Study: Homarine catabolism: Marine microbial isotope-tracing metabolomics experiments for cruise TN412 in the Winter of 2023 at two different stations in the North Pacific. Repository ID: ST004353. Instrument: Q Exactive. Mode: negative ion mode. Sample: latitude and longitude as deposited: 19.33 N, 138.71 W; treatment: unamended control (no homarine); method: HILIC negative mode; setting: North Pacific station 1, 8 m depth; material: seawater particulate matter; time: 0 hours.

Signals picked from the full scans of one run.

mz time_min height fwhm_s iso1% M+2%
189.880 10.62 5.7e4 26 - -
210.840 10.62 5.6e4 19 - -
136.880 10.62 4.5e4 16 - -
164.046 10.64 1.2e5 6 - -
147.030 10.64 8.1e4 8 - -
96.921 10.64 7.1e4 60 - -
200.058 10.64 6.3e4 17 - -
240.089 10.64 5.5e4 17 - -
182.047 10.64 4.4e4 11 - -
147.067 10.65 5.1e5 11 9 -
107.024 10.65 4.5e5 13 - -
175.062 10.65 4.2e5 12 - -
116.024 10.65 4.0e5 6 - -
186.078 10.65 4.0e5 13 9 -
144.056 10.65 3.6e5 6 - -
150.066 10.65 3.5e5 13 - -
172.062 10.65 3.3e5 9 - -
89.013 10.65 3.0e5 12 - -
189.078 10.65 2.8e5 6 - -
125.035 10.65 2.8e5 5 - -
177.078 10.65 2.8e5 12 - -
162.067 10.65 2.7e5 12 - -
146.071 10.65 2.7e5 12 - -
161.046 10.65 2.7e5 5 - -
108.019 10.65 2.6e5 9 - -
173.083 10.65 2.6e5 8 - -
198.078 10.65 2.5e5 13 - -
149.046 10.65 2.5e5 12 - -
160.051 10.65 2.3e5 11 - -
183.067 10.65 2.3e5 5 - -
76.987 10.65 2.3e5 6 - -
119.024 10.65 2.2e5 10 - -
187.062 10.65 2.2e5 13 - -
146.035 10.65 2.1e5 10 - -
185.083 10.65 2.0e5 4 - -
173.046 10.65 1.9e5 6 - -
202.073 10.65 1.9e5 6 - -
111.019 10.65 1.8e5 12 - -
190.073 10.65 1.8e5 5 - -
161.083 10.65 1.7e5 13 - -
160.062 10.65 1.7e5 15 - -
184.062 10.65 1.7e5 13 - -
216.089 10.65 1.7e5 5 - -
117.020 10.65 1.7e5 4 - -
156.056 10.65 1.7e5 6 - -
152.046 10.65 1.7e5 5 - -
84.019 10.65 1.6e5 6 - -
210.078 10.65 1.5e5 6 - -
158.046 10.65 1.5e5 15 - -
196.064 10.65 1.5e5 27 - -
200.094 10.65 1.5e5 6 - -
201.078 10.65 1.4e5 6 - -
174.067 10.65 1.4e5 8 - -
104.024 10.65 1.4e5 6 - -
172.028 10.65 1.4e5 6 - -
228.089 10.65 1.3e5 12 - -
213.089 10.65 1.3e5 14 - -
96.008 10.65 1.3e5 5 - -
140.046 10.65 1.3e5 5 - -
137.046 10.65 1.3e5 12 - -
225.089 10.65 1.2e5 12 - -
143.035 10.65 1.2e5 9 - -
120.019 10.65 1.1e5 14 - -
174.078 10.65 1.1e5 6 - -
142.040 10.65 1.1e5 13 - -
179.057 10.65 1.1e5 5 - -
119.060 10.65 1.1e5 12 - -
148.062 10.65 1.1e5 8 - -
115.029 10.65 1.1e5 10 - -
79.029 10.65 1.0e5 13 - -
191.093 10.65 1.0e5 12 - -
230.105 10.65 1.0e5 6 - -
123.019 10.65 1.0e5 9 - -
205.073 10.65 1.0e5 6 - -
188.057 10.65 1.0e5 12 - -
158.072 10.65 1.0e5 6 - -
237.089 10.65 9.9e4 5 - -
150.030 10.65 9.9e4 13 - -
135.030 10.65 9.8e4 5 - -
155.036 10.65 9.2e4 9 - -
204.089 10.65 9.1e4 7 - -
188.094 10.65 8.9e4 12 - -
151.062 10.65 8.7e4 6 - -
159.030 10.65 8.5e4 12 - -
241.085 10.65 7.5e4 15 - -
176.082 10.65 7.4e4 17 - -
172.051 10.65 7.4e4 9 - -
239.105 10.65 7.3e4 12 - -
227.070 10.65 7.2e4 12 - -
226.073 10.65 7.0e4 12 - -
186.043 10.65 6.5e4 6 - -
176.046 10.65 6.5e4 13 - -
162.030 10.65 6.4e4 15 - -
176.057 10.65 6.2e4 19 - -
97.003 10.65 6.1e4 14 - -
227.105 10.65 6.0e4 6 - -
229.084 10.65 5.9e4 14 - -
170.047 10.65 5.6e4 10 - -
218.105 10.65 5.5e4 7 - -
178.073 10.65 5.3e4 11 - -
201.089 10.65 5.2e4 15 - -
224.094 10.65 5.2e4 11 - -
257.116 10.65 5.1e4 11 - -
165.041 10.65 4.9e4 13 - -
215.094 10.65 4.9e4 13 - -
115.014 10.65 4.8e4 13 - -
92.013 10.65 4.7e4 9 - -
123.030 10.65 4.7e4 22 - -
232.084 10.65 4.5e4 11 - -
80.024 10.67 9.5e4 7 - -
71.013 10.67 5.0e4 6 - -
123.067 10.67 4.8e4 9 - -
61.001 10.68 2.9e5 30 - -
136.891 10.68 7.4e4 41 - -
76.003 10.71 5.6e4 8 - -
61.027 10.71 5.6e4 19 - -
119.035 10.73 7.9e4 17 - -
214.081 10.73 7.3e4 17 - -
135.019 10.73 5.8e4 14 - -
149.035 10.73 5.4e4 11 - -
94.924 10.74 3.4e5 13 - -
210.931 10.74 4.6e4 13 - -
246.057 10.76 2.5e5 51 - -
187.073 10.76 5.4e4 11 - -
156.041 10.78 5.3e4 28 - -
242.105 10.78 4.5e4 9 - -
289.070 10.79 5.9e4 12 - -
219.045 10.79 5.5e4 19 - -
181.071 10.81 5.8e4 16 - -
217.048 10.84 1.2e5 15 - -
107.037 10.84 4.9e4 8 - -
61.002 10.85 7.1e4 7 - -
108.901 10.85 6.0e4 51 - -
183.951 10.87 5.6e4 31 - -
61.017 10.88 1.5e5 31 - -
92.927 10.90 4.8e5 32 - -
197.808 10.90 4.6e5 5 - -
195.810 10.90 3.2e5 6 - -
133.886 10.93 4.2e5 52 - -
185.949 10.93 6.2e4 15 - -
94.924 10.94 3.5e5 6 - -
70.945 11.01 4.6e5 10 - -
93.960 11.02 5.9e4 48 - -
94.924 11.05 2.9e5 7 - -
248.053 11.05 1.0e5 51 - -
167.020 11.08 1.6e5 9 - -
154.017 11.08 6.0e4 13 - -
191.056 11.13 9.0e4 8 - -
90.009 11.15 1.5e5 4 - -
93.008 11.15 1.1e5 4 - -
122.035 11.15 1.0e5 18 - -
173.082 11.15 7.3e4 12 - -
245.043 11.15 5.3e4 10 - -
131.035 11.16 1.4e5 4 - -
135.029 11.16 7.0e4 10 - -
94.979 11.18 4.5e5 14 - -
87.008 11.18 1.5e5 37 - -
838.007 11.19 4.5e4 8 - -
162.838 11.21 5.3e5 4 - -
160.841 11.21 5.2e5 4 - -
121.051 11.24 1.7e5 8 - -
159.067 11.24 8.1e4 7 - -
97.972 11.24 4.8e4 32 - -
132.056 11.25 2.7e5 13 - -
197.973 11.25 1.3e5 12 - -
110.035 11.25 9.0e4 7 - -
330.482 11.25 4.6e4 11 - -
112.998 11.27 6.2e4 36 - -
356.983 11.27 5.3e4 10 - -
87.971 11.29 3.0e5 16 - -
144.969 11.29 1.1e5 15 - -
301.983 11.29 8.2e4 15 - -
112.985 11.29 6.8e4 33 - -
329.483 11.29 6.3e4 13 - -
106.922 11.29 5.9e4 13 - -
246.982 11.29 4.9e4 12 - -
355.985 11.29 4.6e4 13 - -
250.976 11.29 4.5e4 14 - -
89.969 11.30 1.9e5 14 - -
179.055 11.30 8.1e4 9 - -
517.990 11.30 4.5e4 7 - -
328.485 11.30 4.5e4 13 - -
142.972 11.32 3.1e5 16 - -
140.975 11.32 3.1e5 16 - -
195.976 11.32 2.6e5 16 - -
74.939 11.32 2.5e5 15 - -
108.919 11.32 5.2e4 14 - -
462.990 11.32 5.0e4 11 - -
184.007 11.33 2.7e5 32 9 -
193.979 11.33 1.9e5 15 - -
111.926 11.33 1.6e5 48 - -
125.945 11.33 8.0e4 14 - -
123.948 11.33 7.6e4 15 - -
303.980 11.33 7.1e4 9 - -
464.987 11.33 4.6e4 11 - -
126.903 11.35 9.1e4 29 - -
94.924 11.38 2.9e5 21 - -
92.927 11.39 4.6e5 28 - -
146.866 11.39 2.8e5 21 - -
144.869 11.39 2.4e5 49 - -
117.018 11.39 1.2e5 14 - -
148.863 11.39 1.1e5 7 - -
88.003 11.39 5.2e4 21 - -
224.812 11.41 5.6e5 3 - -
226.809 11.41 4.3e5 3 - -
186.882 11.41 2.2e5 4 - -
121.051 11.41 1.7e5 4 - -
159.905 11.41 1.5e5 6 - -
212.862 11.41 1.1e5 4 - -
188.879 11.42 3.4e5 6 18 42
206.846 11.42 3.2e5 4 - -
222.815 11.42 2.9e5 3 - -
115.003 11.42 2.8e5 11 - -
204.848 11.42 2.2e5 3 - -
208.843 11.42 1.9e5 3 - -
170.913 11.42 1.8e5 5 16 34
168.916 11.42 1.8e5 5 - -
214.859 11.42 1.4e5 4 - -
164.839 11.42 6.1e4 5 - -
169.917 11.42 4.6e4 6 - -
108.936 11.42 4.5e4 8 - -
134.894 11.44 2.0e5 7 - -
174.828 11.46 2.6e5 6 - -
150.950 11.46 1.8e5 6 - -
176.825 11.46 1.2e5 7 - -
152.947 11.46 1.0e5 6 - -
208.941 11.46 8.3e4 5 - -
129.091 11.46 5.1e4 8 - -
151.950 11.46 4.7e4 5 - -
197.808 11.47 5.0e5 4 - -
80.916 11.47 4.9e5 5 - -
78.918 11.47 3.8e5 5 - -
195.810 11.47 3.3e5 3 - -
199.805 11.47 2.3e5 3 - -
216.780 11.47 7.2e4 4 - -
61.017 11.49 2.1e5 6 - -
131.035 11.50 3.8e5 13 - -
120.056 11.50 3.7e5 13 - -
121.051 11.50 3.6e5 6 - -
105.045 11.50 3.5e5 13 - -
130.040 11.50 3.2e5 13 - -
129.018 11.50 2.8e5 10 - -
118.040 11.50 2.7e5 10 - -
90.009 11.50 2.4e5 15 - -
159.067 11.50 2.2e5 13 10 -
93.008 11.50 1.5e5 5 - -
61.017 11.50 1.5e5 5 - -
116.024 11.50 1.3e5 5 - -
85.028 11.50 1.3e5 13 - -
189.078 11.50 1.1e5 14 - -
91.021 11.50 1.1e5 10 - -
160.051 11.50 8.9e4 13 - -
119.060 11.50 7.8e4 4 - -
115.039 11.50 6.4e4 21 - -
191.093 11.50 6.1e4 5 - -
156.056 11.50 5.7e4 3 - -
210.078 11.50 4.6e4 14 - -
183.067 11.50 4.6e4 14 - -
145.051 11.52 5.1e5 13 9 -
92.024 11.52 4.1e5 5 - -
76.990 11.52 3.5e5 9 - -
148.051 11.52 3.0e5 14 - -
134.035 11.52 2.9e5 14 - -
133.051 11.52 2.8e5 13 - -
171.067 11.52 2.8e5 15 - -
163.062 11.52 2.8e5 13 - -
122.035 11.52 2.5e5 15 - -
76.969 11.52 2.3e5 9 - -
107.024 11.52 1.9e5 5 - -
110.035 11.52 1.8e5 13 - -
97.040 11.52 1.1e5 14 - -
146.072 11.52 1.1e5 13 - -
125.035 11.52 1.0e5 4 - -
202.073 11.52 7.1e4 17 - -
146.035 11.52 6.7e4 10 - -
164.046 11.52 6.1e4 13 - -
104.024 11.52 5.8e4 10 - -
123.019 11.52 5.5e4 13 - -
135.030 11.52 5.1e4 14 - -
230.955 11.52 5.1e4 9 - -
188.057 11.52 4.9e4 14 - -
139.050 11.52 4.9e4 14 - -
166.062 11.52 4.6e4 14 - -
113.035 11.52 4.5e4 6 - -
173.083 11.57 1.4e5 14 - -
200.094 11.57 1.2e5 4 - -
160.062 11.57 1.0e5 9 - -
135.067 11.57 9.2e4 10 - -
84.019 11.57 9.2e4 14 - -
216.780 11.57 8.6e4 4 - -
184.062 11.57 7.6e4 12 - -
94.040 11.57 6.3e4 9 - -
201.078 11.57 6.3e4 14 - -
225.089 11.57 6.2e4 14 - -
151.062 11.57 5.1e4 12 - -
178.062 11.57 4.8e4 14 - -
214.110 11.57 4.6e4 6 - -
161.083 11.60 6.6e4 13 - -
311.399 11.60 4.7e4 12 - -
68.013 11.61 4.8e5 5 - -
92.024 11.61 4.6e5 8 - -
82.029 11.61 4.0e5 4 - -
136.051 11.61 3.6e5 13 - -
82.040 11.61 3.4e5 14 - -
66.009 11.61 2.9e5 13 - -
81.045 11.61 2.3e5 15 - -
107.043 11.61 2.3e5 13 - -
157.051 11.61 2.2e5 13 - -
123.055 11.61 2.0e5 13 - -
124.051 11.61 2.0e5 10 - -
65.997 11.61 2.0e5 4 - -
95.024 11.61 1.9e5 13 - -
108.019 11.61 1.9e5 10 - -
150.067 11.61 1.6e5 16 - -
138.066 11.61 1.5e5 10 - -
162.067 11.61 1.4e5 14 - -
175.062 11.61 1.4e5 18 - -
121.040 11.61 1.1e5 13 - -
111.019 11.61 9.9e4 10 - -
88.039 11.61 9.2e4 9 - -
134.071 11.61 8.6e4 6 - -
108.056 11.61 8.6e4 10 - -
114.019 11.61 6.9e4 13 - -
164.082 11.61 5.9e4 10 - -
152.046 11.61 5.7e4 14 - -
96.008 11.61 5.7e4 14 - -
140.046 11.61 5.4e4 14 - -
98.035 11.61 5.4e4 10 - -
154.061 11.61 5.3e4 45 - -
94.004 11.61 5.0e4 13 - -
79.029 11.61 4.8e4 13 - -
162.078 11.63 4.9e4 14 - -
95.975 11.66 2.5e5 10 - -
118.040 11.66 2.0e5 5 - -
136.957 11.66 4.8e4 18 - -
95.979 11.68 3.5e5 17 - -
166.054 11.68 2.4e5 152 - -
61.017 11.68 2.1e5 6 - -
210.932 11.68 5.0e4 7 - -
208.934 11.69 8.8e4 8 - -
173.957 11.69 7.1e4 10 - -
194.906 11.69 5.7e4 12 - -
78.966 11.69 5.2e4 15 - -
192.951 11.71 5.7e4 11 - -
154.947 11.73 2.7e5 10 - -
134.960 11.73 2.6e5 15 - -
96.976 11.73 2.4e5 16 - -
174.940 11.73 5.7e4 32 - -
77.968 11.74 6.5e4 16 - -
195.947 11.74 5.9e4 23 - -
96.984 11.74 5.5e4 16 - -
170.996 11.74 4.5e4 45 - -
124.006 11.76 3.7e5 11 - -
80.964 11.76 3.2e5 23 - -
71.013 11.77 3.0e5 13 - -
61.002 11.77 7.1e4 10 - -
61.017 11.79 2.8e5 7 - -
82.029 11.85 3.8e5 6 - -
134.071 11.85 1.2e5 7 - -
132.019 11.85 6.2e4 27 - -
66.009 11.87 4.3e5 12 - -
122.035 11.87 4.0e5 10 - -
93.008 11.87 2.6e5 17 - -
69.008 11.87 1.9e5 14 - -
99.019 11.87 1.5e5 12 - -
108.056 11.87 1.4e5 12 - -
184.062 11.87 1.1e5 20 - -
283.265 11.87 9.7e4 215 - -
123.019 11.87 8.7e4 5 - -
120.019 11.87 8.2e4 19 - -
203.093 11.87 8.2e4 28 - -
198.956 11.87 7.3e4 75 - -
92.032 11.87 7.3e4 11 - -
138.030 11.87 7.2e4 8 - -
137.046 11.87 5.9e4 21 - -
90.009 11.89 3.6e5 17 - -
144.056 11.89 2.1e5 16 - -
198.078 11.89 1.5e5 17 - -
202.073 11.89 1.5e5 17 - -
119.024 11.89 1.4e5 17 - -
135.067 11.89 1.0e5 17 - -
158.046 11.89 9.3e4 17 - -
178.062 11.89 6.9e4 25 - -
211.074 11.89 6.4e4 14 - -
230.105 11.89 6.3e4 8 - -
72.008 11.89 5.9e4 60 - -
110.024 11.89 5.6e4 28 - -
146.054 11.89 5.6e4 15 - -
176.057 11.89 5.3e4 27 - -
120.056 11.90 5.7e5 9 - -
131.035 11.90 5.7e5 17 7 23
121.051 11.90 5.1e5 28 - -
130.040 11.90 5.0e5 28 7 8
157.051 11.90 4.2e5 16 9 -
118.040 11.90 4.2e5 18 - -
134.035 11.90 4.0e5 18 - -
171.067 11.90 3.9e5 17 - -
107.043 11.90 3.8e5 20 9 -
133.051 11.90 3.7e5 17 9 -
147.067 11.90 2.5e5 18 - -
